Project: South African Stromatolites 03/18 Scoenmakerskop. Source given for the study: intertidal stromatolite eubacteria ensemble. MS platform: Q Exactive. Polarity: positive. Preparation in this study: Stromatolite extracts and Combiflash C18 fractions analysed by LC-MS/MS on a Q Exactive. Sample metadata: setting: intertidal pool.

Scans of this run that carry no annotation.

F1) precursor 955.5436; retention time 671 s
495.2039, 6
497.1859, 3
513.1762, 42
514.2183, 5
521.1791, 7
522.1895, 3
523.1647, 32
525.1805, 15
530.2153, 9
539.1890, 3
550.1933, 3
551.1924, 22
554.1763, 4
555.1871, 88
568.1987, 3
572.1911, 29
573.1996, 7
583.2199, 11
595.1826, 14
599.2166, 8
601.2272, 3
609.1989, 4
613.1988, 4
617.2252, 29
627.2092, 100
645.2202, 68
659.2284, 3
677.2457, 69

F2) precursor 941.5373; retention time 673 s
91.9016, 6
91.9064, 7
325.1623, 4
431.2444, 4
451.7813, 5
516.2186, 6
555.1987, 7
572.1982, 12
603.2136, 13
604.2115, 9
631.2150, 100
663.2439, 9
731.4121, 5
941.5370, 22

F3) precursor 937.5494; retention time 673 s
314.0377, 3
523.2122, 5
551.2054, 100
551.6441, 4
576.1689, 3
627.2255, 20
659.2475, 35
798.7784, 4
937.5405, 15

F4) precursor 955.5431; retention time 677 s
91.9051, 5
494.1560, 3
495.2025, 5
497.1819, 6
513.1774, 44
514.2190, 6
523.1655, 30
525.1752, 14
527.1959, 6
530.2155, 9
539.1910, 5
549.1718, 3
551.1921, 20
554.1849, 4
555.1877, 100
568.1964, 5
572.1920, 36
573.1989, 9
583.2181, 12
595.1821, 11
599.2133, 11
601.2306, 7
613.1917, 3
617.2250, 25
627.2100, 94
645.2198, 67
677.2475, 65
955.5353, 3

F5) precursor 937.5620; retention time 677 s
117.0978, 4
253.1334, 17
487.3995, 5
507.2011, 5
533.2188, 7
551.2063, 62
609.2345, 8
627.2443, 100
659.2529, 25
736.4249, 5

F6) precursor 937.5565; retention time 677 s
81.0703, 6
253.1337, 16
357.3903, 6
387.7047, 6
523.2315, 16
549.2128, 7
551.2067, 55
595.2171, 9
609.2322, 13
627.2431, 100
659.2559, 30

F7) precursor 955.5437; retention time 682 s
91.9036, 6
295.3477, 3
382.4125, 3
513.1766, 54
523.1556, 38
525.1778, 13
530.2152, 8
551.1931, 21
554.1929, 3
555.1879, 100
558.2134, 5
559.2177, 4
568.1966, 3
572.1901, 36
573.1945, 4
583.2185, 12
595.1849, 13
596.2113, 4
599.2115, 7
601.2286, 6
617.2233, 27
627.2095, 95
645.2197, 68
659.2387, 5
677.2450, 61
955.5449, 8

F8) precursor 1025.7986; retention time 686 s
105.0700, 7
133.1016, 6
175.8080, 5
247.0941, 11
371.0503, 6
467.7325, 6
469.3327, 6
513.3202, 14
769.5588, 14
954.0119, 7
1025.8013, 100

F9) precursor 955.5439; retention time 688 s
91.9053, 8
495.2041, 6
513.1764, 49
514.2206, 8
521.1815, 6
523.1640, 40
525.1783, 19
530.2113, 16
551.1940, 26
554.1824, 5
555.1876, 100
559.2203, 5
568.1936, 6
572.1901, 39
573.1966, 10
583.2205, 12
595.1833, 23
599.2161, 9
601.2321, 10
609.2029, 5
613.1949, 7
617.2255, 33
627.2092, 99
645.2205, 83
659.2375, 8
677.2455, 92
875.0009, 4
955.5411, 7

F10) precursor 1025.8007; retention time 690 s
81.0704, 5
95.0859, 6
193.8129, 6
247.0943, 10
254.2584, 6
289.2114, 5
459.3421, 6
513.3221, 11
769.5545, 13
1025.7994, 100

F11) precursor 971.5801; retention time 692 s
120.8894, 3
128.0517, 3
130.9261, 3
238.1531, 3
255.8092, 3
289.9997, 3
511.2130, 6
538.1968, 7
585.2483, 100
633.2252, 5
634.2198, 9
661.2538, 11
675.7286, 4
693.2911, 25
971.5852, 19

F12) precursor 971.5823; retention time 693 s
242.9510, 3
255.2675, 3
511.2076, 5
538.1990, 3
539.2042, 4
585.2490, 100
633.2164, 5
661.2643, 13
693.2834, 19
844.3349, 4
971.5828, 13

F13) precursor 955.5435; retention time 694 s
495.1999, 4
511.8287, 4
513.1783, 50
521.1824, 4
523.1558, 40
525.1796, 15
530.2170, 11
539.1926, 7
541.2126, 4
551.1903, 26
554.1790, 5
555.1879, 93
568.1906, 5
572.1890, 37
573.1977, 10
583.2174, 12
585.2010, 4
595.1829, 14
599.2142, 11
609.1909, 5
613.1958, 5
617.2255, 34
627.2089, 100
645.2197, 77
653.8098, 4
659.2326, 8
663.2291, 4
677.2470, 82

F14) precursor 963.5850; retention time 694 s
171.1184, 4
225.1389, 8
237.1384, 4
267.8309, 4
269.1294, 5
489.2312, 6
503.2099, 5
515.2047, 6
516.2130, 8
517.2265, 21
519.1997, 5
533.2225, 19
534.2296, 7
535.2327, 12
547.2001, 5
549.2495, 7
561.2128, 12
562.2184, 6
565.2463, 9
577.2436, 5
579.2243, 11
593.2407, 19
594.2480, 17
621.2344, 100
653.2603, 49
813.5258, 7
899.5244, 8
931.5615, 5

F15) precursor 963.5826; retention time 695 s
83.0861, 4
91.9043, 6
97.1016, 5
225.1398, 6
237.1402, 4
386.4397, 4
489.2299, 7
507.2400, 4
516.2188, 8
517.2255, 25
519.2020, 5
533.2181, 20
534.2283, 4
535.2350, 13
547.1974, 7
549.2516, 5
551.2313, 4
561.2140, 7
565.2424, 9
566.2524, 6
577.2398, 5
579.2252, 14
593.2391, 29
594.2469, 23
621.2349, 100
652.2430, 7
653.2612, 45
899.5284, 10

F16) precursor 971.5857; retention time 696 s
86.9594, 3
91.9066, 3
92.0818, 3
269.0702, 3
278.1685, 3
362.2910, 3
538.1979, 5
539.2106, 4
585.2478, 100
613.8198, 3
652.6270, 3
658.5479, 3
661.2622, 12
693.2927, 18
971.5851, 18

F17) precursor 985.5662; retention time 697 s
91.9027, 10
210.9178, 4
286.7360, 4
292.8177, 5
439.6832, 5
485.2289, 6
512.2177, 6
517.2228, 9
521.0575, 5
525.1873, 6
539.2015, 12
540.2119, 9
545.2183, 7
571.2347, 19
584.2041, 11
588.2392, 5
599.2241, 15
605.7708, 6
631.2540, 29
643.2161, 100
644.2272, 7
675.2446, 69
707.2675, 10
749.3535, 5
782.6862, 5
953.5416, 35
985.5645, 29

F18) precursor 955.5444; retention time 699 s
495.2029, 5
513.1771, 40
514.2239, 4
521.1836, 5
523.1640, 26
525.1773, 12
527.1898, 4
530.2159, 9
539.1917, 6
551.1980, 19
555.1880, 93
558.2114, 4
567.1843, 4
572.1929, 28
573.2005, 8
583.2166, 12
595.1888, 15
599.2112, 8
609.2006, 5
613.1897, 4
613.9271, 4
617.2256, 26
627.2101, 100
645.2189, 70
659.2331, 6
677.2468, 72
735.7085, 4
955.5457, 6

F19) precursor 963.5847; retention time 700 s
83.0856, 3
91.9064, 4
225.1389, 4
237.1402, 3
269.1288, 5
489.2351, 8
490.2364, 4
515.2078, 4
516.2158, 12
517.2236, 18
519.2031, 6
533.2183, 13
534.2248, 5
535.2379, 11
549.2480, 6
561.2178, 8
565.2436, 6
566.2538, 4
577.2454, 3
579.2252, 9
593.2401, 25
594.2498, 22
603.2238, 3
621.2351, 100
652.2550, 4
653.2615, 45
813.5262, 5
899.5353, 9

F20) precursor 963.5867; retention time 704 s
91.9048, 17
97.1009, 7
468.6845, 6
490.2304, 8
501.1943, 8
516.2144, 8
517.2224, 21
519.2031, 9
533.2201, 20
535.2327, 9
540.8812, 6
549.2545, 13
579.2233, 9
593.2407, 22
594.2487, 16
621.2359, 100
653.2587, 41
834.5300, 8
863.9445, 7
899.5341, 9
931.5745, 7

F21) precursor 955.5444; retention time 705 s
497.1856, 6
513.1764, 45
514.2204, 9
522.1931, 5
523.1655, 29
525.1771, 16
529.2119, 5
530.2170, 12
551.1924, 26
555.1885, 98
559.2175, 5
567.1946, 4
572.1912, 34
573.2039, 5
583.2257, 11
595.1818, 14
596.2165, 5
599.2180, 5
601.2454, 5
609.2003, 6
613.1964, 6
617.2270, 27
627.2099, 100
645.2205, 69
659.2375, 6
663.2313, 5
677.2471, 71
955.5479, 5

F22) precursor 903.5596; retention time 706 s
91.9061, 10
243.1922, 6
353.3704, 7
379.1946, 6
392.0626, 6
427.7944, 6
503.2460, 16
507.2383, 12
509.1874, 6
521.2568, 18
526.8540, 6
547.2484, 6
565.2464, 17
581.2777, 100
625.2670, 46
903.5616, 24

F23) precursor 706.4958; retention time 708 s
327.0782, 11
383.1411, 27
439.2033, 53
495.2660, 100
551.3289, 56
607.3917, 62
663.4542, 44

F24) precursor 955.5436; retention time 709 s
91.9062, 9
144.8352, 5
235.2619, 5
330.3334, 5
331.1599, 5
400.2893, 5
497.1752, 5
509.1747, 6
513.1766, 39
523.1531, 36
525.1774, 17
530.2146, 7
551.1933, 18
555.1884, 100
555.2739, 5
568.1975, 7
572.1909, 36
583.2180, 9
595.1829, 16
599.2057, 8
601.2274, 5
617.2251, 26
627.2085, 100
645.1202, 7
645.2205, 69
677.2465, 91

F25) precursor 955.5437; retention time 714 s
91.9040, 10
495.2025, 5
497.1907, 5
513.1769, 55
514.2189, 7
523.1562, 44
525.1749, 11
530.2162, 11
539.1943, 6
541.2141, 5
551.1924, 18
555.1065, 8
555.1882, 100
559.2164, 5
572.1920, 36
573.1970, 8
583.2178, 11
595.1838, 8
596.2126, 4
601.2273, 6
609.1915, 6
617.2302, 25
627.2094, 94
643.0746, 4
645.2202, 64
659.2394, 5
677.2465, 70
681.4415, 4

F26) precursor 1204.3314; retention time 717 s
91.0574, 82
91.9056, 10
149.0453, 16
167.0556, 54
221.0850, 21
225.0432, 47
226.0434, 7
227.0421, 8
239.0951, 73
240.0968, 18
241.0945, 10
281.0513, 13
285.0101, 23
299.0618, 100
300.0639, 27
301.0612, 18
344.9771, 16
345.9780, 8
355.0694, 40
356.0714, 22
357.0692, 14
359.0288, 52
360.0295, 18
361.0262, 16
415.0373, 10
418.9978, 8
429.0887, 16
431.0891, 8

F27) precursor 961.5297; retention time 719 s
118.0825, 2
181.0658, 2
197.2318, 3
201.1727, 2
229.7786, 3
507.3788, 3
525.2136, 12
534.1902, 3
547.1959, 35
578.1808, 4
579.2230, 100
623.2123, 94
651.2079, 64
682.2252, 30
859.5119, 3

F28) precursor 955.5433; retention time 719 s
89.0677, 3
226.9234, 3
280.1878, 4
282.0676, 3
475.1485, 4
512.1707, 4
513.1779, 44
514.2266, 4
523.1540, 38
525.1779, 8
530.2191, 6
539.1907, 5
551.1920, 17
554.1774, 3
555.1879, 98
559.2170, 7
568.1991, 5
572.1903, 31
573.1971, 8
583.2183, 10
595.1821, 18
599.2151, 9
609.2087, 5
617.2209, 17
627.2098, 100
645.2188, 65
677.2459, 69
955.5522, 5

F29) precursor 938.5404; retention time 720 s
469.1876, 4
513.1770, 12
525.2137, 27
527.1926, 3
555.1879, 17
586.2066, 3
601.2300, 100
628.2171, 5
660.2431, 6
879.5280, 4

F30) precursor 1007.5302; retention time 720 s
108.1378, 4
237.2188, 4
320.3448, 4
513.1659, 5
514.1799, 8
525.2155, 12
526.2170, 24
556.1928, 9
601.2294, 44
602.2327, 100
629.2168, 7
661.2440, 13
880.5304, 7
939.5485, 4
